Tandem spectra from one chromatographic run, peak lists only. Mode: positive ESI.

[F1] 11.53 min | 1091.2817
{1091.280, 52} {1089.752, 3} {1089.304, 4} {1089.092, 6} {1088.744, 7}
{1088.411, 11} {1088.289, 3} {1088.085, 8} {1087.753, 11} {1087.406, 4}
{1087.076, 4} {966.571, 3} {965.547, 7} {636.403, 4} {351.294, 4}
{333.280, 2} {309.277, 12} {308.266, 21} {307.264, 100} {289.254, 3}
{283.263, 4} {283.171, 3} {263.237, 15} {245.227, 10} {177.110, 6}
{166.091, 2} {163.149, 3} {161.132, 2} {151.149, 2} {144.072, 4}
{133.086, 9} {123.117, 2} {109.101, 2} {99.044, 2} {97.102, 3}
{89.061, 3}

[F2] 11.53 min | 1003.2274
{1003.228, 35} {1001.704, 3} {1001.039, 2} {1000.702, 10} {1000.359, 15}
{1000.031, 23} {999.694, 26} {999.363, 11} {999.008, 4} {913.098, 4}
{833.471, 2} {789.453, 3} {701.398, 2} {657.358, 2} {548.857, 2}
{395.307, 2} {351.289, 2} {309.274, 9} {308.266, 21} {307.264, 100}
{283.265, 5} {283.170, 3} {264.243, 4} {263.237, 9} {245.223, 7}
{239.150, 5} {207.175, 3} {177.112, 5} {133.087, 9} {109.102, 3}
{89.061, 4}

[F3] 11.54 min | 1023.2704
{1021.714, 4} {1021.377, 5} {1021.037, 10} {1020.712, 14} {1020.373, 15}
{1020.035, 17} {1019.704, 7} {1019.268, 4} {877.500, 2} {875.562, 2}
{834.473, 3} {833.472, 9} {570.369, 3} {341.225, 2} {309.278, 11}
{308.267, 22} {307.263, 100} {307.205, 3} {289.253, 3} {264.239, 2}
{263.237, 16} {245.227, 5} {239.149, 5} {195.122, 3} {177.116, 3}
{166.087, 3} {163.150, 3} {151.098, 2} {144.077, 2} {133.087, 10}
{89.060, 3}

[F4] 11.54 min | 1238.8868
{1238.889, 60} {1236.911, 6} {1236.416, 4} {1228.780, 2} {1095.701, 2}
{1051.678, 3} {1007.651, 3} {805.512, 2} {439.340, 2} {371.227, 4}
{363.750, 2} {351.291, 4} {327.201, 2} {309.272, 4} {308.268, 24}
{307.264, 100} {289.254, 3} {283.175, 6} {281.247, 2} {264.241, 3}
{263.237, 17} {245.224, 8} {239.149, 7} {195.124, 5} {177.113, 5}
{163.146, 2} {133.086, 12} {109.098, 2} {89.060, 2}

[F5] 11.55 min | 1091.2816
{1091.276, 49} {1089.744, 3} {1089.272, 3} {1089.085, 3} {1088.768, 5}
{1088.421, 6} {1088.080, 11} {1087.748, 15} {1087.408, 6} {1087.066, 5}
{1039.583, 3} {966.550, 4} {965.554, 6} {636.901, 3} {636.416, 2}
{569.319, 3} {545.410, 2} {351.285, 3} {341.228, 2} {309.274, 7}
{308.265, 25} {307.264, 100} {283.265, 4} {283.175, 3} {264.240, 3}
{263.237, 15} {245.226, 7} {177.113, 5} {165.164, 3} {161.132, 3}
{147.118, 3} {144.077, 3} {133.087, 10} {123.118, 2} {95.087, 4}
{89.060, 3}

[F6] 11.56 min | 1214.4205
{1211.395, 2} {1210.854, 5} {1210.370, 5} {783.995, 2} {783.500, 3}
{395.314, 2} {351.288, 4} {341.232, 2} {319.222, 3} {309.280, 3}
{308.269, 26} {307.263, 100} {281.250, 5} {264.241, 3} {263.239, 11}
{245.226, 10} {195.122, 3} {177.115, 4} {175.148, 3} {165.127, 3}
{147.117, 2} {133.088, 7} {95.088, 2} {89.060, 3}

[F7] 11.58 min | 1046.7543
{1046.755, 57} {1045.061, 3} {1044.718, 13} {1044.391, 13} {1044.269, 3}
{1044.057, 20} {1043.721, 16} {1043.383, 12} {1043.038, 8} {921.520, 4}
{878.507, 4} {877.503, 8} {592.882, 3} {592.382, 5} {351.287, 3}
{309.278, 9} {308.266, 19} {307.263, 100} {283.262, 3} {283.173, 2}
{264.238, 5} {263.237, 16} {246.229, 3} {245.228, 9} {239.149, 3}
{195.122, 3} {188.104, 3} {177.116, 5} {175.148, 3} {165.127, 3}
{151.150, 3} {144.078, 4} {133.087, 9} {123.117, 3} {109.102, 3}
{89.062, 3}

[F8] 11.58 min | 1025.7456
{1025.745, 68} {1024.240, 2} {1023.708, 3} {1023.255, 3} {1022.048, 2}
{1021.721, 2} {970.624, 2} {877.492, 3} {835.480, 2} {833.468, 11}
{743.497, 2} {581.861, 2} {581.355, 2} {570.880, 2} {327.202, 3}
{311.299, 2} {310.282, 3} {309.276, 10} {308.268, 25} {307.264, 100}
{307.187, 3} {284.188, 2} {283.266, 4} {283.174, 2} {264.241, 2}
{263.237, 15} {245.223, 5} {239.148, 5} {195.122, 4} {177.112, 7}
{149.133, 3} {144.078, 2} {137.132, 2} {133.088, 13} {123.118, 2}
{89.060, 4}

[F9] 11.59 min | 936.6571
{936.658, 58} {932.972, 2} {837.241, 3} {833.478, 2} {811.499, 4}
{810.994, 5} {810.495, 6} {787.525, 2} {629.424, 2} {585.392, 3}
{328.230, 5} {309.277, 5} {308.268, 25} {307.264, 100} {306.209, 7}
{289.249, 2} {284.194, 3} {263.236, 15} {246.232, 3} {245.227, 13}
{239.151, 4} {195.124, 4} {188.105, 2} {187.156, 2} {179.179, 3}
{177.114, 5} {167.144, 2} {147.118, 3} {133.086, 13} {123.117, 4}
{109.102, 3}

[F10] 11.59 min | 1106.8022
{1106.809, 42} {1105.294, 9} {1104.791, 12} {1104.470, 2} {1104.296, 13}
{1104.100, 4} {1103.780, 14} {1103.432, 4} {1103.280, 2} {1103.084, 6}
{1102.755, 6} {1039.590, 3} {919.600, 2} {684.916, 2} {369.306, 2}
{351.288, 2} {311.295, 3} {310.282, 2} {309.278, 9} {308.266, 23}
{307.263, 100} {289.252, 2} {283.264, 2} {264.240, 4} {263.236, 17}
{246.229, 2} {245.225, 8} {239.145, 3} {177.111, 4} {163.147, 3}
{161.139, 3} {133.088, 8} {123.119, 2} {89.061, 4}

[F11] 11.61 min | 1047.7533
{1047.757, 61} {1045.736, 3} {1045.374, 3} {1045.054, 4} {1044.716, 9}
{1044.390, 16} {1044.056, 13} {1043.716, 13} {921.510, 4} {878.496, 5}
{877.500, 12} {613.337, 2} {603.370, 4} {592.883, 3} {592.388, 3}
{325.276, 4} {309.278, 4} {308.266, 19} {307.263, 100} {289.249, 3}
{283.259, 3} {276.157, 3} {264.239, 5} {263.238, 16} {245.227, 8}
{195.125, 2} {193.159, 2} {188.103, 2} {177.114, 4} {166.085, 2}
{163.146, 2} {151.103, 2} {133.086, 7} {123.117, 3} {95.086, 3}
{89.063, 4}

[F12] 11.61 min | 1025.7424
{1025.743, 60} {1023.386, 2} {1023.265, 5} {877.492, 3} {834.474, 3}
{833.467, 11} {701.396, 2} {581.364, 4} {570.872, 2} {570.373, 3}
{501.377, 2} {351.298, 2} {350.236, 2} {327.204, 3} {310.278, 3}
{309.275, 10} {308.266, 22} {307.263, 100} {307.198, 2} {289.253, 3}
{283.176, 2} {263.238, 15} {246.233, 2} {245.226, 11} {239.149, 5}
{232.132, 2} {210.117, 3} {195.120, 3} {177.113, 4} {175.149, 2}
{166.091, 2} {151.149, 3} {151.096, 2} {133.087, 9} {123.116, 2}
{95.087, 3}

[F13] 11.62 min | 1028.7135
{1028.708, 25} {1027.064, 3} {1026.753, 37} {1026.360, 3} {1026.250, 56}
{1026.031, 2} {1025.745, 80} {1025.379, 4} {1025.244, 86} {1025.048, 3}
{1024.742, 34} {877.488, 3} {581.358, 3} {439.348, 2} {351.294, 2}
{335.292, 2} {310.285, 3} {309.275, 7} {308.267, 24} {307.263, 100}
{307.219, 4} {289.254, 2} {283.176, 5} {265.260, 2} {264.241, 3}
{263.238, 13} {246.227, 3} {245.226, 4} {239.150, 2} {195.130, 2}
{177.112, 5} {137.135, 3} {133.089, 11} {123.118, 3} {109.104, 2}
{89.060, 2}

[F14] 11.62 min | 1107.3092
{1107.317, 51} {1105.786, 38} {1105.293, 7} {1104.786, 12} {1104.292, 15}
{1104.097, 3} {1103.780, 12} {1103.433, 3} {1103.095, 3} {964.643, 2}
{963.615, 3} {919.596, 3} {673.931, 2} {613.431, 2} {351.289, 3}
{341.235, 2} {311.292, 2} {310.283, 2} {309.267, 5} {308.268, 19}
{307.263, 100} {283.178, 3} {264.240, 2} {263.235, 18} {245.225, 10}
{195.120, 3} {177.113, 5} {163.150, 2} {151.112, 2} {133.085, 9}
{89.062, 2}

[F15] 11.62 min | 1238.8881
{1238.892, 65} {1236.928, 5} {1236.889, 4} {1236.378, 3} {1227.776, 2}
{1095.699, 2} {1007.653, 2} {805.497, 3} {371.232, 3} {351.290, 3}
{341.227, 3} {333.280, 2} {327.201, 3} {311.294, 2} {309.274, 5}
{308.268, 21} {307.263, 100} {305.248, 3} {289.257, 2} {283.173, 6}
{281.249, 4} {264.243, 5} {263.237, 20} {246.230, 3} {245.225, 9}
{239.150, 11} {195.123, 9} {193.160, 3} {177.112, 6} {175.147, 3}
{163.148, 4} {133.087, 11} {125.133, 2} {123.118, 3} {109.102, 4}
{89.061, 5}

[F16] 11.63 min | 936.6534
{936.656, 71} {932.643, 3} {837.586, 4} {833.517, 4} {810.996, 4}
{810.492, 9} {743.487, 4} {585.395, 4} {541.363, 3} {393.208, 3}
{350.234, 3} {349.185, 3} {328.223, 6} {309.275, 7} {308.268, 29}
{307.263, 100} {306.209, 4} {283.174, 4} {264.244, 4} {263.236, 10}
{245.226, 6} {239.146, 3} {195.123, 4} {177.111, 4} {175.146, 3}
{161.133, 3} {147.118, 3} {135.117, 3} {133.087, 13} {121.100, 4}
{109.101, 3} {95.083, 3} {89.061, 3}

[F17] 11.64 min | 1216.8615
{1216.874, 48} {1214.866, 3} {1214.404, 2} {1213.857, 2} {1051.663, 2}
{783.483, 2} {768.023, 3} {385.257, 2} {363.246, 3} {351.287, 5}
{341.235, 3} {309.273, 5} {308.266, 22} {307.264, 100} {289.250, 3}
{283.178, 2} {281.249, 3} {264.239, 4} {263.237, 11} {246.230, 3}
{245.226, 5} {239.146, 2} {177.114, 4} {133.087, 10} {123.117, 2}
{111.119, 2} {109.101, 3}

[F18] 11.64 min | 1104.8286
{1103.099, 9} {1102.756, 13} {1102.414, 13} {1102.094, 9} {1101.755, 8}
{1101.324, 4} {1101.280, 4} {1100.789, 4} {1039.587, 2} {673.418, 3}
{439.343, 2} {351.288, 3} {327.210, 2} {310.280, 2} {309.282, 10}
{308.266, 23} {307.264, 100} {283.171, 3} {281.249, 2} {264.237, 3}
{263.238, 20} {261.134, 2} {246.232, 3} {245.225, 5} {239.148, 2}
{195.124, 3} {177.113, 3} {133.086, 11} {125.133, 3} {123.119, 2}
{95.085, 3} {89.061, 2}

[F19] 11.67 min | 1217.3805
{1217.382, 74} {1215.849, 31} {1215.414, 3} {1214.887, 3} {1214.379, 4}
{1007.646, 3} {963.617, 2} {783.997, 3} {768.016, 3} {767.532, 3}
{363.244, 4} {351.291, 4} {341.230, 3} {333.278, 2} {309.273, 4}
{308.267, 24} {307.263, 100} {283.169, 2} {281.250, 4} {264.241, 2}
{263.238, 17} {246.227, 4} {245.226, 9} {239.151, 4} {199.173, 2}
{179.142, 2} {177.114, 4} {165.162, 2} {133.086, 7} {123.117, 2}
{109.102, 3} {89.061, 3}

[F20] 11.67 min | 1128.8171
{1128.810, 54} {1127.087, 3} {1126.807, 7} {1126.301, 5} {1125.819, 3}
{1083.618, 4} {717.453, 3} {695.444, 3} {351.288, 3} {311.292, 3}
{309.274, 10} {308.266, 21} {307.264, 100} {283.174, 2} {281.252, 2}
{264.243, 5} {263.239, 15} {245.227, 6} {195.113, 2} {179.185, 2}
{177.112, 6} {175.143, 3} {166.090, 2} {165.127, 3} {151.099, 3}
{137.094, 2} {135.117, 2} {133.087, 8} {123.117, 2} {111.119, 3}
{89.062, 4} {81.072, 2}

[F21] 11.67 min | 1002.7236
{1002.725, 42} {1001.026, 6} {1000.694, 12} {1000.363, 15} {1000.221, 2}
{1000.030, 24} {999.693, 27} {999.358, 24} {999.019, 10} {998.688, 3}
{833.459, 2} {790.453, 3} {789.442, 6} {657.369, 2} {613.354, 2}
{548.854, 2} {311.291, 3} {310.279, 3} {309.276, 6} {308.268, 17}
{307.263, 100} {284.268, 2} {283.263, 3} {283.178, 2} {263.238, 10}
{245.231, 5} {239.150, 3} {217.195, 2} {177.113, 6} {166.088, 3}
{165.162, 3} {151.152, 3} {137.136, 2} {135.114, 2} {133.086, 9}
{125.135, 2}

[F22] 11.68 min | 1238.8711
{1238.889, 76} {1236.896, 6} {1236.394, 4} {1139.728, 3} {1051.676, 3}
{1007.654, 3} {806.008, 4} {369.304, 2} {351.293, 2} {327.199, 3}
{325.274, 2} {309.272, 4} {308.268, 25} {307.264, 100} {283.172, 7}
{281.249, 4} {264.238, 4} {263.237, 20} {245.227, 10} {239.149, 8}
{195.121, 5} {193.163, 2} {179.178, 2} {177.111, 9} {165.130, 2}
{161.134, 2} {151.113, 2} {133.086, 16} {97.101, 3} {95.085, 4}
{89.061, 8} {81.069, 3}

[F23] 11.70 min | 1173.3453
{1173.354, 76} {1171.827, 48} {1171.664, 3} {1171.439, 2} {1171.362, 4}
{1170.833, 5} {1170.361, 2} {1169.828, 2} {1095.700, 2} {1053.694, 3}
{1052.672, 2} {1051.673, 5} {875.573, 2} {740.464, 3} {739.966, 2}
{679.467, 2} {369.303, 4} {363.247, 2} {351.288, 3} {309.275, 9}
{308.267, 28} {307.263, 100} {305.242, 2} {264.241, 6} {263.237, 23}
{246.230, 3} {245.226, 11} {239.151, 2} {179.145, 2} {177.115, 6}
{167.141, 3} {161.133, 3} {151.149, 2} {151.103, 2} {133.086, 8}
{89.063, 2}

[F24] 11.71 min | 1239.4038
{1239.392, 98} {1237.859, 25} {1237.411, 4} {1236.881, 4} {1236.412, 3}
{1227.786, 3} {1215.860, 2} {1139.729, 2} {1095.686, 2} {1008.647, 2}
{1007.662, 2} {963.622, 2} {561.485, 3} {371.224, 2} {351.295, 2}
{310.284, 2} {309.272, 4} {308.268, 21} {307.264, 100} {289.250, 2}
{283.173, 6} {281.245, 4} {264.239, 4} {263.237, 18} {245.225, 7}
{239.151, 9} {195.124, 9} {193.160, 3} {179.180, 2} {177.114, 10}
{165.167, 3} {133.086, 13} {109.103, 4} {89.065, 4}

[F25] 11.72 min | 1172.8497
{1172.845, 70} {1171.273, 3} {1170.822, 5} {1170.361, 4} {1137.302, 2}
{1052.679, 3} {1051.673, 6} {919.594, 3} {789.454, 2} {739.963, 2}
{739.463, 4} {525.288, 2} {369.291, 4} {363.251, 4} {351.285, 3}
{333.279, 4} {327.203, 3} {319.219, 3} {311.297, 3} {310.285, 2}
{309.277, 4} {308.266, 26} {307.263, 100} {283.171, 3} {281.249, 5}
{265.241, 3} {264.241, 4} {263.236, 21} {245.225, 13} {239.145, 3}
{195.126, 4} {179.178, 4} {177.113, 5} {161.133, 4} {133.086, 11}
{95.086, 4}

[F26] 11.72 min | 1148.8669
{1147.118, 3} {1146.795, 3} {1145.337, 3} {1144.840, 2} {1127.652, 3}
{1052.686, 4} {1051.678, 10} {1008.664, 2} {963.623, 2} {875.569, 2}
{717.450, 2} {395.322, 2} {325.275, 4} {309.279, 5} {308.267, 24}
{307.264, 100} {264.240, 4} {263.238, 20} {246.227, 2} {245.229, 10}
{188.105, 3} {177.114, 3} {133.087, 6}

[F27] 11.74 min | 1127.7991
{1127.800, 45} {1126.292, 3} {1125.795, 3} {1124.124, 3} {1123.761, 3}
{1083.629, 3} {919.595, 3} {696.445, 2} {695.443, 3} {413.326, 2}
{351.294, 3} {325.277, 2} {311.298, 3} {310.285, 3} {309.277, 10}
{308.267, 26} {307.264, 100} {289.255, 2} {264.241, 7} {263.236, 17}
{246.230, 3} {245.226, 8} {239.151, 2} {179.145, 3} {177.112, 6}
{175.143, 2} {166.132, 2} {165.165, 2} {153.122, 2} {151.150, 2}
{149.130, 2} {133.089, 11} {123.119, 2} {95.087, 4}

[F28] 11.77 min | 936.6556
{936.657, 76} {934.624, 4} {932.667, 4} {878.509, 3} {837.240, 4}
{810.994, 3} {810.493, 6} {787.526, 4} {656.441, 3} {603.548, 3}
{328.220, 4} {321.237, 3} {309.279, 6} {308.265, 25} {307.264, 100}
{306.212, 12} {284.185, 6} {283.179, 4} {263.240, 17} {246.231, 3}
{245.226, 6} {239.153, 6} {195.125, 4} {189.166, 3} {177.111, 5}
{175.148, 4} {166.092, 4} {137.135, 4} {133.088, 11} {95.086, 4}

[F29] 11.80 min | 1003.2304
{1003.226, 58} {1001.025, 7} {1000.695, 10} {1000.358, 18} {1000.028, 26}
{999.689, 29} {999.347, 16} {999.026, 5} {913.591, 2} {905.950, 2}
{834.486, 4} {789.442, 8} {589.440, 3} {559.349, 2} {548.351, 3}
{310.279, 3} {309.280, 7} {308.268, 19} {307.264, 100} {307.202, 3}
{305.256, 3} {283.263, 3} {283.172, 5} {264.238, 6} {263.238, 11}
{245.228, 8} {210.116, 2} {195.122, 4} {177.112, 5} {163.148, 3}
{161.133, 3} {147.116, 2} {144.079, 3} {133.087, 10} {123.118, 4}
{89.061, 4}

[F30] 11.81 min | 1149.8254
{1149.812, 28} {1147.803, 4} {1147.453, 4} {1147.108, 3} {1146.772, 3}
{1146.084, 2} {1095.705, 3} {1052.677, 3} {1051.669, 6} {717.968, 2}
{717.449, 3} {679.966, 2} {679.470, 3} {325.274, 3} {319.219, 2}
{311.296, 3} {309.275, 4} {308.267, 21} {307.264, 100} {281.248, 3}
{264.239, 4} {263.239, 21} {246.229, 2} {245.226, 12} {177.114, 3}
{133.086, 8} {97.102, 2} {89.061, 3}

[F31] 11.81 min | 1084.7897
{1084.791, 33} {1083.081, 3} {1082.779, 9} {1082.704, 3} {1082.269, 10}
{1082.066, 3} {1081.785, 5} {1039.589, 3} {965.563, 3} {636.395, 3}
{501.376, 2} {457.356, 3} {395.313, 2} {333.283, 4} {311.291, 3}
{309.278, 9} {308.268, 25} {307.264, 100} {305.252, 2} {289.254, 3}
{283.266, 4} {283.177, 5} {264.242, 3} {263.237, 18} {245.230, 5}
{239.148, 3} {195.125, 3} {193.160, 2} {177.111, 4} {175.148, 3}
{163.148, 3} {144.078, 3} {137.132, 3} {133.087, 8} {95.085, 3}
{89.061, 3}

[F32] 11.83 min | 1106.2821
{1106.288, 45} {1104.422, 3} {1104.285, 14} {1104.061, 3} {1103.790, 12}
{1103.424, 13} {1103.096, 12} {1102.757, 15} {1102.415, 9} {1102.294, 2}
{1102.084, 3} {1083.622, 3} {919.589, 3} {831.544, 3} {674.436, 2}
{673.929, 2} {673.427, 4} {369.302, 3} {333.279, 2} {310.282, 2}
{309.269, 7} {308.267, 26} {307.264, 100} {283.174, 4} {264.237, 4}
{263.237, 16} {245.229, 8} {188.109, 3} {179.183, 3} {177.113, 5}
{166.093, 3} {165.165, 2} {133.085, 11} {123.118, 3} {109.101, 3}
{89.060, 4}

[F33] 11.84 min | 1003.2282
{1003.228, 73} {1001.709, 7} {1001.029, 5} {1000.700, 13} {1000.363, 21}
{1000.032, 33} {999.694, 32} {999.363, 12} {999.020, 5} {833.466, 3}
{790.449, 6} {789.452, 13} {669.382, 3} {629.513, 3} {613.333, 4}
{559.352, 3} {548.859, 5} {548.358, 5} {325.269, 3} {310.273, 3}
{309.282, 10} {308.267, 30} {307.263, 100} {283.266, 4} {263.236, 13}
{246.225, 3} {245.224, 13} {239.148, 5} {195.124, 5} {177.112, 9}
{161.134, 5} {151.147, 3} {133.086, 10} {109.102, 5} {89.060, 8}

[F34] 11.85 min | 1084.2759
{1084.275, 30} {1082.285, 9} {1082.076, 3} {1081.756, 8} {1081.406, 2}
{1081.306, 2} {1080.751, 2} {995.565, 2} {965.549, 4} {351.290, 2}
{327.203, 2} {309.276, 7} {308.267, 22} {307.264, 100} {290.250, 2}
{289.254, 3} {283.256, 2} {283.176, 2} {264.242, 4} {263.238, 14}
{261.221, 3} {245.228, 6} {239.144, 2} {177.111, 6} {163.145, 2}
{161.133, 4} {133.085, 10} {123.118, 3} {89.061, 4}

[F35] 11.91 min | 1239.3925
{1239.396, 100} {1237.863, 29} {1237.382, 3} {1236.903, 5} {1236.418, 4}
{1007.670, 3} {963.628, 3} {831.543, 2} {371.232, 3} {363.750, 2}
{363.244, 2} {351.289, 4} {333.283, 2} {325.275, 2} {309.276, 4}
{308.268, 23} {307.263, 94} {289.253, 4} {283.175, 7} {281.244, 5}
{264.241, 5} {263.237, 20} {246.228, 4} {245.225, 9} {239.149, 6}
{195.120, 3} {177.113, 3} {165.129, 3} {151.149, 3} {137.132, 3}
{135.117, 3} {133.085, 12} {109.100, 2} {97.102, 3} {95.085, 3}
{89.061, 3}

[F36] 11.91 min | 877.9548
{877.950, 91} {874.748, 5} {866.644, 4} {865.635, 8} {821.613, 5}
{713.571, 5} {585.399, 4} {451.359, 7} {447.384, 6} {430.389, 4}
{429.375, 15} {428.371, 4} {309.272, 4} {308.265, 24} {307.262, 100}
{263.240, 11} {245.227, 10} {195.121, 4} {177.111, 6} {166.093, 6}
{165.091, 39} {149.136, 4} {135.116, 4} {133.094, 7}

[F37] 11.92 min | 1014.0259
{1014.030, 22} {1012.238, 40} {1011.734, 30} {1011.355, 2} {1011.041, 3}
{1010.714, 7} {1010.361, 10} {1010.035, 3} {833.481, 4} {351.296, 3}
{311.292, 2} {309.278, 14} {308.266, 25} {307.263, 100} {283.262, 3}
{283.175, 2} {264.242, 3} {263.239, 14} {245.227, 4} {239.146, 4}
{177.112, 9} {163.149, 3} {161.133, 2} {147.118, 3} {135.118, 3}
{133.088, 5} {89.061, 3}

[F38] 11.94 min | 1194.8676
{1194.859, 66} {1193.359, 3} {1192.827, 5} {1191.820, 3} {1184.750, 4}
{1183.757, 5} {1095.702, 5} {1051.678, 2} {963.631, 2} {919.597, 4}
{831.543, 3} {761.966, 2} {761.481, 4} {746.003, 3} {369.308, 3}
{351.290, 2} {341.231, 4} {333.274, 3} {325.273, 2} {319.218, 2}
{309.278, 3} {308.266, 27} {307.263, 100} {289.251, 3} {281.248, 4}
{264.234, 2} {263.236, 14} {246.226, 3} {245.223, 6} {239.150, 2}
{221.137, 3} {177.116, 3} {163.148, 2} {133.087, 9} {121.101, 3}
{97.101, 2}

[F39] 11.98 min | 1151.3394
{1151.340, 85} {1149.813, 37} {1149.320, 7} {1148.831, 5} {1148.331, 4}
{1148.122, 3} {1147.819, 3} {1147.459, 3} {1127.637, 3} {1096.691, 2}
{1095.689, 2} {1053.681, 3} {1052.683, 4} {1051.663, 10} {963.626, 3}
{717.960, 4} {679.467, 2} {437.240, 2} {325.274, 2} {311.296, 2}
{309.274, 6} {308.266, 18} {307.263, 100} {265.245, 2} {264.239, 6}
{263.236, 23} {254.143, 2} {246.225, 2} {245.224, 10} {177.113, 3}
{165.164, 3} {137.134, 2} {133.093, 3} {109.102, 2} {95.088, 3}
{89.061, 4}

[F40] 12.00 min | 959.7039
{959.703, 65} {957.656, 5} {957.317, 3} {956.994, 4} {956.624, 4}
{956.339, 6} {955.993, 10} {955.669, 9} {818.084, 3} {817.572, 6}
{657.364, 3} {517.443, 6} {516.444, 13} {444.393, 3} {443.387, 5}
{363.247, 3} {341.238, 3} {309.272, 7} {308.267, 21} {307.264, 100}
{307.204, 3} {289.252, 4} {263.238, 14} {245.227, 9} {239.144, 3}
{195.121, 7} {179.108, 3} {177.115, 3} {165.091, 7} {137.131, 3}
{133.085, 7} {95.090, 3}

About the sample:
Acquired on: maXis
Sample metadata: method: C18 RP-UHPLC, positive mode, maXis Impact; run type: blank
Study: GFOP - Food - Plate8 normalLQ
Keywords: Global FoodOmics, GFOP, food, beverage, liquid, metabolome
